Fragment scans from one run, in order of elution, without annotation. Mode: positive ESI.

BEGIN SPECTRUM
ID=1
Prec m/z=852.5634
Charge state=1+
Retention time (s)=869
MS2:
416.2375,72|506.1997,93|634.2679,255|635.0685,88|767.3304,142|768.2294,124|794.7527,51|796.4609,44
806.7946,52|808.5910,74|813.3810,77|816.5540,45|834.6602,146|852.5614,1000
END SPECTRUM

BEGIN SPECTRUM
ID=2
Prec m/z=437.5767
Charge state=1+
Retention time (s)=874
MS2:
101.0273,181|402.4794,1000|420.5048,97
END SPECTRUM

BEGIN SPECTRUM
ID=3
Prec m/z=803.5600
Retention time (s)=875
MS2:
203.2063,52|204.0975,54|219.1631,1000|220.1492,814|221.0979,217|729.2513,53|730.3340,139|784.0441,46
784.9771,55|786.3294,861
END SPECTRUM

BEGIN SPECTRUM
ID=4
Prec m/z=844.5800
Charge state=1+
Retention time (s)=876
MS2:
408.3015,1000|479.7971,113|582.3080,197|586.5621,112|600.5688,116|644.2828,202|720.6361,103|726.3044,156
732.6086,118|759.4055,309|760.3141,179|784.5385,245|788.6113,207|815.1920,214
END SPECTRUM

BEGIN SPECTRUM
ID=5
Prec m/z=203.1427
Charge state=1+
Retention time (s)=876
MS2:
83.0498,186|121.1049,208|123.1530,85|133.1611,63|135.0830,229|143.1677,783|147.1630,154|161.1183,564
162.2107,163|175.1965,762|185.0906,1000
END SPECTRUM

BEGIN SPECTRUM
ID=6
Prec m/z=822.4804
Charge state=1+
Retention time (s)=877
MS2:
299.9955,52|386.1701,175|518.1873,135|604.3062,1000|737.0672,49|764.0527,68|766.4330,299|794.5833,160
804.5148,59|805.7132,49
END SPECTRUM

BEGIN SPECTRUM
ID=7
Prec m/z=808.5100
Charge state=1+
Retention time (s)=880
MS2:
152.0068,70|153.0111,8|219.1744,37|220.1779,23|241.1565,32|242.1599,25|370.1737,113|371.1769,131
372.1797,46|588.3411,23|589.3447,79|590.3476,91|808.5149,1000
END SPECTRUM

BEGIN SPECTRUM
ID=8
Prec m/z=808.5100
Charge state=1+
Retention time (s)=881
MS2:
241.1165,76|242.1654,95|370.1202,380|371.1301,392|372.1149,183|588.3105,292|589.3165,779|590.3156,1000
696.2719,45|723.1819,46|750.7501,65|752.3051,333|790.5014,44
END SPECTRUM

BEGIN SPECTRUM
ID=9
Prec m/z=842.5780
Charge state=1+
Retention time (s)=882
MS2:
464.0729,220|578.4443,237|683.4016,228|726.5266,291|752.7344,214|757.3644,965|758.2078,737|782.2717,1000
785.0197,279|800.0534,356|802.4858,229|806.5070,363|824.8972,453|825.7849,486
END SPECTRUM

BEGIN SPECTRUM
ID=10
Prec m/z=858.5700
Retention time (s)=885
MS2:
422.1112,397|640.4750,863|773.0276,926|773.7842,622|795.1362,359|797.9476,761|800.1172,1000|801.2362,410
814.2867,700|819.8270,407|822.2513,426|831.9402,550|840.6380,543|841.5680,498
END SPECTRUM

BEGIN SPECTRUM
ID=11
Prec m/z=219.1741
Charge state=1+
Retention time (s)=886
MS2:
83.0452,176|121.1509,194|137.1116,141|149.0754,146|159.0313,1000|160.0579,343|163.1747,311|172.1897,414
177.0229,438|178.0090,236|191.2257,262|201.1276,985|203.2229,765|214.2726,158
END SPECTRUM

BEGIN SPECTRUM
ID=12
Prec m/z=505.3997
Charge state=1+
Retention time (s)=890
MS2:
385.1549,146|407.3831,147|419.9875,173|420.9195,367|445.0893,290|446.0105,280|447.0055,297|447.9495,299
462.5110,205|475.4908,117|486.2566,129|487.4294,812|488.3192,834|496.9562,1000
END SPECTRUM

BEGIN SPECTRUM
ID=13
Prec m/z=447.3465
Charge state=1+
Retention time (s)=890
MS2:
85.0775,466|86.0969,117|99.0827,260|100.0655,101|141.0554,1000|142.1196,502|148.8997,73|167.0630,78
192.0773,208|289.0338,599|290.1029,766|297.3360,231|307.1311,543|308.1471,935
END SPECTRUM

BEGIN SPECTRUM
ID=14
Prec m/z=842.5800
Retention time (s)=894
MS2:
430.2211,483|479.1842,376|480.3043,220|533.1520,1000|757.2708,944|758.0424,378|760.0628,322|763.7647,222
779.2358,247|782.1616,272|783.1243,231|784.4339,406|798.5208,476|824.4326,852
END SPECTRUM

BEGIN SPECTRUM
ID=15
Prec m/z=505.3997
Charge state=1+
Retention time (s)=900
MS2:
347.0869,172|371.2430,240|385.0721,266|407.2300,150|420.2301,177|420.9422,308|445.1182,482|447.2524,370
459.2195,159|461.4315,206|468.8175,165|487.4088,787|488.2524,1000|497.0810,988
END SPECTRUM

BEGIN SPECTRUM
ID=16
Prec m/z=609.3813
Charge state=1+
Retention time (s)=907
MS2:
283.1325,177|284.2188,105|363.2111,196|419.2928,899|475.3670,1000|523.8757,86|527.1296,99|549.3664,191
551.2935,317|553.2307,438|565.4062,122|573.2716,136|591.2786,417|592.4285,371
END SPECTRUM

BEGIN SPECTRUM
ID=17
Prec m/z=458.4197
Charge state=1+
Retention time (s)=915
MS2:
156.1293,60|174.1413,578|325.3188,854|440.3766,93|458.4248,1000
END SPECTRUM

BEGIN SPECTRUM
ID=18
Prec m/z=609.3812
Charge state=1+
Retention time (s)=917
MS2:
221.1673,466|283.3065,533|409.4862,334|470.4263,427|474.9713,561|524.1652,472|525.0571,308|549.2922,1000
551.2214,582|566.2402,362|571.2131,369|590.6201,335|591.5145,715|592.4747,597
END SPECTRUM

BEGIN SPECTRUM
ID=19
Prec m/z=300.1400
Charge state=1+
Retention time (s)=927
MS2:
226.1336,75|232.1644,117|240.0063,203|241.1112,256|242.0840,120|244.9252,67|254.1910,64|256.1130,60
258.1292,87|258.8546,55|264.2067,53|272.0804,125|282.1706,580|283.2688,1000
END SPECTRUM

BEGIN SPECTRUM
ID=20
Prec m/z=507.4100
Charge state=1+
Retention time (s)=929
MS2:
253.0712,312|395.0741,714|421.9963,418|423.0185,586|425.0383,327|432.3925,310|447.1345,740|448.2822,851
450.0279,318|464.4729,449|471.0504,397|489.3865,1000|490.2553,281|498.8074,350
END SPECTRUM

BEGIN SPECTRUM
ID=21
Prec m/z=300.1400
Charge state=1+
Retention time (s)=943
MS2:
131.9957,157|194.2075,284|202.1964,145|240.2728,315|241.0883,449|241.9790,223|245.0826,328|265.3318,225
266.0441,141|268.1530,340|272.1367,238|282.2679,478|283.2924,1000|292.1870,129
END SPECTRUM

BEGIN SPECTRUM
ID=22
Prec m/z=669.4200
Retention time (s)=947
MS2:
230.0077,61|238.0308,63|240.9439,53|283.2626,206|403.3044,50|469.3217,100|499.2391,726|500.2419,243
555.3021,1000|556.3041,359|611.3630,453|612.3683,211|643.0640,67|645.8782,57
END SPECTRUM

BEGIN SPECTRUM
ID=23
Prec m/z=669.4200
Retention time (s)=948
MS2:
583.9581,57|584.8909,90|587.2113,34|606.3696,67|609.1978,102|611.2773,561|613.3406,68|625.1667,31
651.4140,107|652.4829,25|669.4108,1000
END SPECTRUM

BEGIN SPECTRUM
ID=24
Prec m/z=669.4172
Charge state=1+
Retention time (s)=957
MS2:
222.9504,118|441.1026,75|477.3051,72|548.3115,84|569.4136,93|584.1230,200|584.8755,94|606.3695,172
609.2299,93|611.3102,1000|613.3491,213|625.3001,73|650.9416,128|651.7737,129
END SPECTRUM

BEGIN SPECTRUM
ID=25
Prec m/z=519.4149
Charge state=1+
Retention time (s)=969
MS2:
185.1345,154|403.3025,114|433.7321,181|434.7489,244|444.5126,98|459.1082,336|460.0639,216|461.1493,308
476.0021,158|477.3250,157|483.2081,147|501.4152,1000|502.5737,526|510.4464,110
END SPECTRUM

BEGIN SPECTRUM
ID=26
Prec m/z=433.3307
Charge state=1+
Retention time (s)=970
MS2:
85.0792,439|99.0982,224|115.1297,110|127.0737,641|141.0719,839|149.0963,250|275.0710,995|289.1038,1000
293.1707,218|307.1520,306|322.9118,53|415.2505,177|416.1768,124|433.3332,152
END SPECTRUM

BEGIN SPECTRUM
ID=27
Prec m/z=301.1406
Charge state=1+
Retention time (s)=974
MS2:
129.0831,45|165.1592,58|202.1637,65|227.1830,79|240.2744,1000|241.1555,61|242.9096,100|245.0786,138
257.1059,59|265.2535,58|273.2520,47|283.1350,317
END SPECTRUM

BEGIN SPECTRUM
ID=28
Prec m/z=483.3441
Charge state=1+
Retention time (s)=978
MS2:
184.2258,6|297.2499,8|329.1595,21|343.1667,15|423.2139,9|465.2209,22|466.3980,9|474.8012,7
483.3483,1000
END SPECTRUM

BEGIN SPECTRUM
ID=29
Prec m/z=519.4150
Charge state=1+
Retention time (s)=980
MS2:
311.3621,95|426.0860,103|433.9124,95|434.9618,171|436.7382,99|459.0962,321|461.3258,192|477.2664,180
480.9064,124|483.0566,165|484.1315,125|501.4587,1000|502.3637,197|510.7644,179
END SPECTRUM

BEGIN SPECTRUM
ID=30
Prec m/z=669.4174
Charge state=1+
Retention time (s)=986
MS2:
348.2862,41|373.1852,48|387.0900,72|441.4630,41|443.1652,61|499.2401,1000|500.2454,310|555.3034,935
556.3039,278|611.3685,230|612.3714,145
END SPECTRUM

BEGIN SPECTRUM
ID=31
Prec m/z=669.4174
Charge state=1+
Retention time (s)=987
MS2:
609.2618,44|611.2803,1000|612.2358,93|631.8501,41|669.4131,402
END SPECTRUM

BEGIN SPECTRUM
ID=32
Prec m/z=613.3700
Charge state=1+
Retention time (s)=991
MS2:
444.1813,79|445.1847,90|499.2396,49|500.2434,473|501.2461,1000|556.3060,55|557.3091,272
END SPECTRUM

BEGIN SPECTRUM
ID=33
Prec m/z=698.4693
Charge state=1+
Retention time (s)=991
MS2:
611.3232,1000|681.5053,52|698.4713,123
END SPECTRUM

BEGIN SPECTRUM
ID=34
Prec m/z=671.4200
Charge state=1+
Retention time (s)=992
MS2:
553.4416,76|585.8159,54|586.4243,50|611.4105,230|612.4205,1000|613.5292,115|635.2305,77|653.4941,111
654.5373,63
END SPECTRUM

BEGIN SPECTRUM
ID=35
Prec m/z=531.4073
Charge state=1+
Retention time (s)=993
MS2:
111.1292,87|167.1705,43|273.1682,419|291.1767,295|345.2115,1000|513.3174,466
END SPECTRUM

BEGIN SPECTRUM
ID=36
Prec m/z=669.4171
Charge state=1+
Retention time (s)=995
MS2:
395.1975,44|428.1137,40|455.4825,43|585.2589,68|611.4840,1000
END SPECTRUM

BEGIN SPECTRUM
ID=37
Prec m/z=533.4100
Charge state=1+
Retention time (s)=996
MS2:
111.0835,128|125.0384,60|167.1456,68|273.1649,194|274.1594,257|275.1475,382|291.1359,116|292.1591,181
293.1411,288|345.1705,309|346.2272,640|347.1832,1000|514.4138,318|515.3671,784
END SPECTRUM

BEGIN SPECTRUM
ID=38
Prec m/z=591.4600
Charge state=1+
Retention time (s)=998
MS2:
333.0552,48|335.4108,57|385.2661,86|431.4146,65|433.0826,60|486.8416,156|506.2235,46|532.3925,284
533.4449,1000|545.7597,73|549.0109,48|559.2806,55|573.4772,447|574.4828,444
END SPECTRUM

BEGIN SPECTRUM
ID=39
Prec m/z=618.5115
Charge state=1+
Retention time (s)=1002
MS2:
483.2963,67|531.3719,1000|532.0942,55|533.4720,168|558.4927,110|559.5227,56|560.3841,155|561.0914,68
563.3370,42|574.2176,49|582.6024,74|586.6440,48|600.5538,185|601.5462,104
END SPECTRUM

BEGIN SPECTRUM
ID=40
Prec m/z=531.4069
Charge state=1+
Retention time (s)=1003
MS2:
111.0754,94|167.1429,46|273.1236,423|291.1309,294|345.1604,1000|513.2859,528
END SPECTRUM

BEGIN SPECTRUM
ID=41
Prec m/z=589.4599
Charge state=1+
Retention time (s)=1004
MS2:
270.1985,47|469.3369,74|505.0913,55|529.1591,64|531.3706,1000|532.1565,96|571.4213,63
END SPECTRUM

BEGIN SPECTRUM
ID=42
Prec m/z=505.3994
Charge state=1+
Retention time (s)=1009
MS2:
371.2112,124|389.2608,76|417.3355,68|421.0084,253|445.0055,98|445.9499,98|447.1651,98|469.3304,111
470.4138,71|487.5395,778|488.3165,662|496.8567,394|497.5446,173|505.3952,1000
END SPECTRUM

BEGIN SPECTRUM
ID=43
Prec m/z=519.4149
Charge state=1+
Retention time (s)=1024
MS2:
311.2360,123|333.1679,146|361.3559,169|399.1777,220|459.1910,459|460.3191,183|461.3134,335|470.4679,115
477.0609,126|484.2364,120|501.3107,1000|502.2819,322|503.0450,114|510.8487,432
END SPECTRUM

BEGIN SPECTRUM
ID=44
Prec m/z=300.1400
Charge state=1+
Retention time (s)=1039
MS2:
153.1152,64|168.1127,255|188.0761,74|199.1649,78|226.1486,48|230.1438,79|232.2871,296|240.2438,295
241.0812,208|242.1812,55|245.0258,163|258.8554,85|282.1935,370|283.2257,1000
END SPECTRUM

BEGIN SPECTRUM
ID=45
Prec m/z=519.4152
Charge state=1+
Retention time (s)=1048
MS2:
253.2635,129|281.2887,143|359.2584,189|401.2839,147|441.1706,131|459.2024,328|460.0914,151|461.1304,524
477.1818,208|482.6744,145|501.4309,1000|502.1734,174|510.2193,138|513.8642,148
END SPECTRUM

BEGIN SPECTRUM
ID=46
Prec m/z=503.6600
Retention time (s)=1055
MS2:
502.6555,140|503.3361,7|503.4057,5|503.4391,6|503.4739,6|503.5074,7|503.5427,6|503.6610,1000
503.7805,6|503.8155,7|503.8490,7|503.8839,6|503.9176,5
END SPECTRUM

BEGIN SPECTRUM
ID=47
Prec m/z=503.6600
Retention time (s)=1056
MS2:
123.1118,95|184.1830,399|344.9518,123|345.6641,1000|347.3562,69|377.3532,64|389.4173,346|404.4229,520
443.1198,54|445.2033,129|448.6733,57|486.3808,283|494.7682,60
END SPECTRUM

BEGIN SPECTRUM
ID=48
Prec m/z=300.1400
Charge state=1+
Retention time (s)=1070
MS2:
111.1074,28|134.8742,34|142.9729,26|180.0155,24|215.1963,36|228.1329,26|239.1920,26|241.0182,59
242.1640,31|245.2277,36|259.0945,31|282.0990,93|283.2304,116|300.1421,1000
END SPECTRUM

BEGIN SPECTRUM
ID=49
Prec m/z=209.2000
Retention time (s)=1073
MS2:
139.1205,198|149.0461,1000|153.0918,75|167.0286,520|182.2053,396|191.0342,962
END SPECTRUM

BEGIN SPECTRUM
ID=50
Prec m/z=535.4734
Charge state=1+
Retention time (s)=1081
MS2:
121.0131,180|123.0611,150|135.0460,190|137.0872,78|149.1127,87|165.1314,54|191.0923,246|209.1659,1000
235.2328,112|253.1857,686|265.1778,147|461.4503,159|517.4098,94|526.9280,78
END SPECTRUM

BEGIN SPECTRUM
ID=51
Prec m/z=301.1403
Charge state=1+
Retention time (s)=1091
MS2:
121.1620,46|215.2211,43|223.0706,53|240.2046,1000|241.1239,66|245.1724,135|283.2358,236|284.2523,76
END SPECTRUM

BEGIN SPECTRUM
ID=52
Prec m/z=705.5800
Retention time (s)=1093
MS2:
184.0734,1000|185.0769,271|186.0777,114
END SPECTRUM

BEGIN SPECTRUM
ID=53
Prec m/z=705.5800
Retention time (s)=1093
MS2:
184.1031,1000|185.0278,262|186.0544,107|687.5459,129
END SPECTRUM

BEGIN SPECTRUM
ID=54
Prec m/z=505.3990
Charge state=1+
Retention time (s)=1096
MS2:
329.2242,112|343.2427,105|445.4707,289|446.2967,123|447.2856,261|449.3179,411|474.0753,206|474.7662,185
475.7806,174|483.8848,177|487.5941,848|488.3333,1000|496.7347,898|497.3437,362
END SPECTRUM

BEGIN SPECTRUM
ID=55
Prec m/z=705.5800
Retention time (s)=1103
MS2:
184.0735,1000|185.0770,279|186.0777,118
END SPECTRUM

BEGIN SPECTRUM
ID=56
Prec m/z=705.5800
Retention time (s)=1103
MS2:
184.0210,1000|185.0181,293|186.0242,121|687.5485,157
END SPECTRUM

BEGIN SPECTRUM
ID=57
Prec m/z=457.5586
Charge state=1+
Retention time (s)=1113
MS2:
121.0091,1000
END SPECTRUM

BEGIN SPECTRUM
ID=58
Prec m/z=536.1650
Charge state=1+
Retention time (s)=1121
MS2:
147.0658,201|149.0450,388|221.0846,136|223.0639,95|281.0514,1000|299.0621,468|326.9663,149|341.0181,148
344.9768,134|359.0291,73|415.0372,391
END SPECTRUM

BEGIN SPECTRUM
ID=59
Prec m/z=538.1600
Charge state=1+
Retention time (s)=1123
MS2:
147.0658,303|149.0450,643|151.0417,182|221.0845,172|281.0514,933|282.0516,419|283.0486,1000|299.0618,408
300.0623,195|301.0592,485|328.9635,176|343.0154,211|346.9740,173|417.0353,874
END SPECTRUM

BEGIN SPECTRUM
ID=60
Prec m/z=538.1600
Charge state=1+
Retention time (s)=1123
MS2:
280.9957,81|282.0771,46|283.0366,104|505.0687,338|520.0927,54|521.0543,1000
END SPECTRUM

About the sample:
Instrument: LTQ Velos ETD
Method: lipidomics LC-MS/MS positive mode
Run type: pooled QC
Data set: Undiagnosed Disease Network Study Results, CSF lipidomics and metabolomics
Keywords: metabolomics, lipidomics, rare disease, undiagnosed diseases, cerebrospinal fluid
